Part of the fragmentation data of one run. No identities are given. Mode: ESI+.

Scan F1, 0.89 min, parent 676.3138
84.044=5 101.071=24 129.063=4 183.111=7 186.122=5 199.068=5 199.143=6 200.138=8 214.118=5 217.081=4 227.066=24 228.132=9 244.091=25 262.102=10 327.130=5 328.162=8 337.112=8 338.101=6 345.139=11 355.125=52 356.128=11 373.135=100 374.136=18 409.174=6 426.199=10 444.209=12 454.194=11 472.203=41 473.205=13 474.207=4 571.273=20 572.278=6 674.387=18 676.315=5

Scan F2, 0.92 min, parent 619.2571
102.054=10 134.046=8 185.056=5 197.129=8 199.070=11 215.138=15 216.097=45 217.098=8 226.080=14 227.066=8 243.132=5 244.092=87 245.092=13 247.129=8 259.090=5 289.942=7 314.099=12 331.953=10 338.098=5 351.960=11 356.107=15 373.134=62 374.139=8 382.160=4 393.970=21 413.976=13 415.974=17 455.984=21 475.995=22 477.989=43 486.222=8 487.227=4 540.004=100 541.008=8 558.014=30 619.255=5

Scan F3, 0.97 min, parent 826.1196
188.070=27 205.097=9 622.029=100 623.031=15 644.006=5

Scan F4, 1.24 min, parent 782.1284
144.080=100 145.083=11 161.106=19 622.030=20

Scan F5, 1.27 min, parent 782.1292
144.080=100 145.084=13 161.106=19 622.028=22

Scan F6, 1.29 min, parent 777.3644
144.080=100 161.108=17 231.096=9 244.093=6 346.124=5 363.149=6 474.183=12 545.254=6 573.250=11 622.029=20 777.368=5

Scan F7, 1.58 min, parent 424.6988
84.046=7 103.054=6 120.080=100 121.084=11 140.079=5 166.087=6 167.081=6 173.054=5 175.118=11 191.118=7 212.102=13 213.085=5 231.062=5 255.145=16 256.148=5 288.080=6 343.208=13

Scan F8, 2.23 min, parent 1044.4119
213.098=18 328.112=5 342.132=6 475.175=8 604.208=11 703.277=7 1044.414=100

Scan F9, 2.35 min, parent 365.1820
70.067=9 91.054=21 118.063=5 119.047=21 120.052=6 124.087=100 125.087=8 136.076=90 137.078=9 147.044=7 170.088=4 183.147=15 227.113=57 228.117=6 232.134=4 235.118=15 237.099=5 253.128=10 263.113=7 264.100=6 281.124=19 321.120=7 338.142=7 356.155=25

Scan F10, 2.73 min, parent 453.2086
120.080=100 121.083=10 140.080=7 145.060=5 173.056=12 175.119=14 177.101=81 178.106=11 205.096=21 231.062=8 244.082=5 255.143=37 256.143=6 272.171=22 288.082=12 343.208=35

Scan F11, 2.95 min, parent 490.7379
120.080=100 121.084=9 129.065=7 136.075=4 141.101=5 142.086=6 147.111=4 158.090=5 173.053=4 175.118=12 177.102=9 187.107=41 188.108=5 191.117=4 201.122=8 205.095=5 215.101=6 243.110=6 243.133=6 244.094=4 255.144=28 272.170=9 276.133=9 288.081=9 310.176=8 343.208=21 344.211=6 359.119=5 458.237=11

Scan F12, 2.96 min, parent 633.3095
86.098=15 157.136=6 159.111=5 177.086=9 186.123=21 187.104=7 201.123=20 214.117=28 229.116=29 233.114=9 234.116=7 272.160=11 283.137=45 284.129=5 284.152=6 298.149=4 300.149=10 301.152=10 316.160=4 344.144=100 345.148=20 346.151=6 370.162=5 382.211=19 383.216=7 400.218=5 415.181=17 429.238=13 430.232=6 457.231=15 499.289=6 528.266=9 631.269=6

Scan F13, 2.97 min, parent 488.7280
120.080=100 121.083=10 129.067=6 175.118=10 177.100=9 187.106=18 191.118=6 197.128=5 201.122=6 205.098=5 229.120=4 230.147=5 243.128=8 244.092=5 255.145=33 272.172=8 276.134=8 288.086=7 326.179=4 343.208=18 344.215=4 458.239=13 459.237=4

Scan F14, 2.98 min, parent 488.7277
120.081=100 121.083=8 129.065=9 129.102=12 136.074=6 141.102=5 142.085=5 158.090=6 175.117=8 177.104=7 181.099=6 187.105=11 191.116=5 197.131=7 201.121=19 205.098=9 229.122=5 243.133=19 255.144=38 272.168=11 276.135=14 288.080=9 326.188=5 343.206=23 359.124=6 458.238=16

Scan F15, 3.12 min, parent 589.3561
84.081=10 101.072=5 129.101=100 130.107=6 158.089=10 168.074=18 175.108=5 186.086=32 203.102=32 228.171=13 229.174=5 231.096=63 232.097=8 239.152=10 240.133=17 243.170=12 257.161=6 260.195=56 267.143=14 268.128=14 285.156=78 286.157=11 288.140=6 323.171=15 330.163=12 345.176=9 359.266=16 360.266=5 388.203=7 398.186=6 399.172=8 416.200=11 458.263=23 459.267=5 572.283=14 589.355=60

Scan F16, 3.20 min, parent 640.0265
70.066=17 129.101=31 141.102=65 142.104=8 147.113=8 169.097=100 170.100=10 187.107=41 203.102=9 222.122=12 226.155=17 231.097=19 240.133=31 266.150=30 294.180=14 297.192=30 309.191=17 337.187=94 338.190=13 355.198=28 380.228=9 408.224=34 419.244=27 419.747=16 434.241=11 503.290=14 503.794=11 504.289=9 505.276=31 541.299=19 576.315=36 577.318=10 633.376=9 637.357=29 638.358=11 640.023=9

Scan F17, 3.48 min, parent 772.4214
141.102=9 169.097=9 200.139=26 228.135=37 246.107=4 256.129=16 264.117=7 282.182=4 339.163=6 341.220=13 357.178=5 396.188=6 414.199=8 432.208=100 433.211=22 434.213=5 545.288=6 772.421=6

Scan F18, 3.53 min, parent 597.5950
70.066=17 129.101=41 130.086=9 141.101=74 142.105=5 147.112=15 167.117=5 169.097=100 170.100=10 195.113=6 200.139=9 203.102=6 222.123=11 226.154=10 240.134=27 253.141=5 260.197=22 266.150=31 297.192=21 298.194=5 309.191=13 337.187=77 338.191=13 355.198=10 375.224=9 380.229=11 397.209=12 408.224=36 409.227=8 465.283=6 477.282=6 505.278=16 506.283=6 548.322=9 576.316=46 577.320=15

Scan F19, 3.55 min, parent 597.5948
70.066=16 84.081=5 129.101=42 130.084=7 141.101=72 142.104=6 147.113=13 169.097=100 170.100=9 200.140=8 222.123=8 226.154=10 240.133=27 241.136=5 253.141=9 260.196=20 266.149=24 297.191=18 309.189=10 337.187=58 338.189=13 355.197=8 375.225=11 380.230=7 397.209=11 408.224=33 409.226=7 434.241=7 465.280=5 477.282=5 492.292=5 505.278=16 506.280=5 548.325=6 576.314=38 577.318=14

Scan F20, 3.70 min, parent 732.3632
120.081=42 121.085=4 129.101=5 136.074=10 143.077=6 147.112=13 213.087=9 217.132=4 245.127=9 290.149=13 310.139=7 310.175=23 311.182=6 312.155=7 383.199=5 425.199=4 539.259=12 539.766=6 540.272=5 587.791=100 588.292=66 588.798=22 589.293=8 651.319=5 661.329=6 661.823=8 695.337=6

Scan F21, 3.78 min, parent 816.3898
120.080=9 185.092=10 213.087=18 217.133=23 245.128=25 246.131=5 310.140=10 312.157=8 342.130=19 381.211=5 383.192=4 409.209=13 439.145=5 441.200=5 457.157=71 457.207=11 458.157=14 458.212=4 480.244=10 528.230=17 528.274=10 529.239=7 556.225=72 556.273=20 557.226=15 557.279=7 572.268=15 573.263=5 627.316=17 628.317=7 641.317=6 669.316=65 670.321=24 684.339=8 799.362=9 816.391=100

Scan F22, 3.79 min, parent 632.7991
86.097=59 87.100=8 129.065=7 129.103=11 130.066=8 130.084=7 147.112=11 159.092=38 171.078=8 188.101=7 199.180=100 200.182=11 201.122=9 215.139=8 216.097=19 227.173=40 228.177=5 258.146=20 261.090=8 273.133=9 276.155=17 284.101=5 301.125=7 328.227=5 400.111=10 407.198=20 417.140=13 514.158=6 522.224=22 523.224=6 531.182=8 615.192=7 623.790=7 624.293=5 624.793=7 632.804=5

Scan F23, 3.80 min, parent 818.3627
185.090=9 213.086=20 217.133=8 227.102=5 245.076=5 245.128=9 263.142=5 310.140=6 342.130=28 343.132=5 344.144=4 409.204=6 439.148=8 441.197=6 457.158=100 458.159=20 459.164=6 528.229=26 529.236=8 556.227=88 557.228=25 558.233=7 572.264=5 627.314=5 641.318=6 669.314=37 670.320=14 671.323=4 816.392=32 818.362=21

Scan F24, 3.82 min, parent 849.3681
150.058=6 199.071=5 201.122=7 216.098=25 217.101=4 226.081=12 227.065=5 229.118=12 244.092=100 245.080=17 263.140=8 312.156=6 315.167=7 326.133=9 340.148=6 343.161=56 344.151=22 345.151=5 358.161=8 411.225=4 455.173=4 457.233=9 472.204=22 473.203=8 483.172=6 507.212=11 569.220=5 570.205=7 587.231=38 588.238=12 672.322=10 673.323=5 683.297=6 700.319=24 701.318=10 849.368=23

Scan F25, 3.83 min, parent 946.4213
215.098=5 227.102=10 284.124=5 342.130=73 343.132=13 359.159=8 413.171=7 413.203=11 414.204=6 441.200=42 442.202=8 457.148=5 510.182=9 526.292=7 528.196=25 529.203=9 554.282=18 555.284=12 556.239=5 599.271=14 600.271=8 609.250=9 627.264=100 628.263=36 629.271=7 669.314=7 670.320=5 712.354=4 740.347=69 741.346=36 742.352=8 760.352=13 773.282=5 871.396=22 872.397=9 946.423=20

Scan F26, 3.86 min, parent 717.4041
86.097=11 129.102=4 199.180=8 215.138=38 216.144=5 227.176=12 233.153=7 243.134=76 244.135=13 259.090=10 311.195=5 328.220=5 344.188=5 354.168=6 356.217=13 372.177=100 373.180=18 440.238=4 457.267=15 458.269=5 467.251=5 485.261=49 486.267=14 570.350=8 598.347=23 599.349=8 699.390=5 700.401=5 717.406=11

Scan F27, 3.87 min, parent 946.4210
227.102=16 244.092=6 341.148=5 342.129=63 343.133=12 359.156=4 413.203=12 441.199=34 442.198=10 457.156=18 458.181=5 470.186=8 539.209=6 554.283=12 556.225=9 567.205=17 585.215=20 586.219=7 656.290=7 666.274=11 667.274=5 669.316=5 684.285=100 685.286=37 686.292=9 703.338=16 704.332=7 797.369=56 798.372=23 799.377=8 946.420=47

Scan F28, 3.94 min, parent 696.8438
120.080=15 129.101=6 130.086=6 136.074=12 147.114=8 191.117=10 213.085=8 219.112=7 310.142=5 310.175=23 312.156=8 409.210=6 425.201=5 480.247=6 539.266=16 539.765=7 587.791=100 588.294=67 588.792=24 589.292=8 651.307=6 695.334=7

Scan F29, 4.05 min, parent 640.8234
116.070=4 120.078=10 136.075=32 143.118=7 171.112=4 215.138=4 265.119=6 276.136=4 283.125=5 293.108=6 345.222=8 392.151=4 394.158=7 396.211=17 412.168=22 474.271=7 525.252=41 526.246=7 573.345=10 638.338=100

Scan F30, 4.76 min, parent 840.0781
86.097=6 119.050=6 120.081=20 132.077=6 136.074=100 137.077=14 157.132=6 159.091=12 193.095=27 221.091=10 251.101=8 269.111=15 274.116=9 308.119=6 326.141=5 627.288=6 636.344=7

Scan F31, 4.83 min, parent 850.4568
86.096=10 197.129=11 207.111=54 215.137=14 235.107=100 236.109=14 243.133=73 245.184=17 259.092=48 330.177=14 348.191=82 349.193=15 354.161=14 364.150=11 372.175=82 373.179=20 374.225=10 390.200=12 449.236=17 459.217=20 475.182=10 477.234=71 478.238=23 485.262=20 493.195=11 503.272=13 578.284=15 588.267=29 589.267=12 606.276=98 607.282=38 691.366=24 701.357=11 719.361=78 720.362=20 850.457=41

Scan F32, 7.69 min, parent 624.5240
323.255=4 540.005=12 558.017=5 622.028=100

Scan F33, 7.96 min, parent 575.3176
259.128=14 405.186=100 406.189=17 575.316=12

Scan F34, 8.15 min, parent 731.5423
184.073=30 376.281=8 377.266=100 378.270=29

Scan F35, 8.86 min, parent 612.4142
135.047=6 301.205=5 612.415=100

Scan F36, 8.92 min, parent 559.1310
209.025=1 223.062=2 224.065=1 225.041=2 225.060=2 226.040=1 227.038=1 283.044=1 285.008=1 286.016=1 287.006=1 299.060=2 300.064=1 301.059=3 301.211=1 355.068=1 356.066=1 357.065=2 358.068=1 361.029=1 559.131=100

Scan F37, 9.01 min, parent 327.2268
109.103=5 284.295=17 327.227=100

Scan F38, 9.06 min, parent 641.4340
641.436=100 641.934=67

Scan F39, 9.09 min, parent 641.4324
137.006=5 641.436=100

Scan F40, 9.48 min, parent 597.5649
111.117=2 117.035=2 117.071=2 131.087=3 313.294=2 331.305=4 345.281=6 579.548=4 580.558=2 597.565=100

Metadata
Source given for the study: food metagenome
Acquired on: maXis
Method: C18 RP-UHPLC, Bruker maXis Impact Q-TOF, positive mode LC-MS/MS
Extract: ethanol
Material: food and beverage
Data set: Global Foodomics dataset 3500
Repository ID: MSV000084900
